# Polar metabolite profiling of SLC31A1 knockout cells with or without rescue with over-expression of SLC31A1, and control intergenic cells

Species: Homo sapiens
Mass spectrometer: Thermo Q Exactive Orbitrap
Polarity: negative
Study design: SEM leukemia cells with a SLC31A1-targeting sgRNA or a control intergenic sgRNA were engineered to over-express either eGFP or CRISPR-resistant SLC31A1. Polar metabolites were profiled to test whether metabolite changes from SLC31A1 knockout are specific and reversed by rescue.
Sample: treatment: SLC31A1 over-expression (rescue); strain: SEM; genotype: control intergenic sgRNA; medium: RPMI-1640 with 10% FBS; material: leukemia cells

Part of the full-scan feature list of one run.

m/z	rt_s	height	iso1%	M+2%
323.042	488	2.0e6	13	-
172.958	488	1.7e6	-	-
365.084	488	1.3e6	-	-
322.046	488	6.1e5	-	-
494.890	490	3.7e6	-	-
337.047	490	2.1e6	8	-
790.938	490	1.9e6	35	-
332.043	490	1.7e6	-	-
95.980	490	1.5e6	-	-
272.022	490	1.1e6	-	-
349.039	490	9.0e5	15	-
189.021	490	6.7e5	-	-
331.046	490	5.6e5	-	-
171.067	490	5.4e5	-	-
130.041	490	5.4e5	-	-
297.046	491	5.0e5	-	-
391.969	492	1.9e6	-	-
96.977	492	1.1e6	-	-
200.949	492	8.1e5	-	-
255.233	493	1.3e6	-	-
349.013	493	6.3e5	-	-
364.991	496	3.5e6	-	-
350.975	496	3.4e6	-	-
229.986	496	2.6e6	-	-
321.985	496	7.5e5	-	-
275.979	496	6.2e5	-	-
277.995	496	5.5e5	-	-
304.048	498	2.6e6	-	-
262.950	498	1.3e6	-	-
232.939	498	9.7e5	-	-
117.019	498	8.9e5	-	-
234.955	498	7.7e5	-	-
181.071	498	6.6e5	-	-
375.085	498	6.1e5	-	-
345.074	499	3.0e6	-	-
307.029	499	5.9e5	-	-
229.071	499	5.3e5	-	-
344.078	500	9.5e5	-	-
307.033	500	6.6e5	-	-
107.036	501	1.2e6	-	-
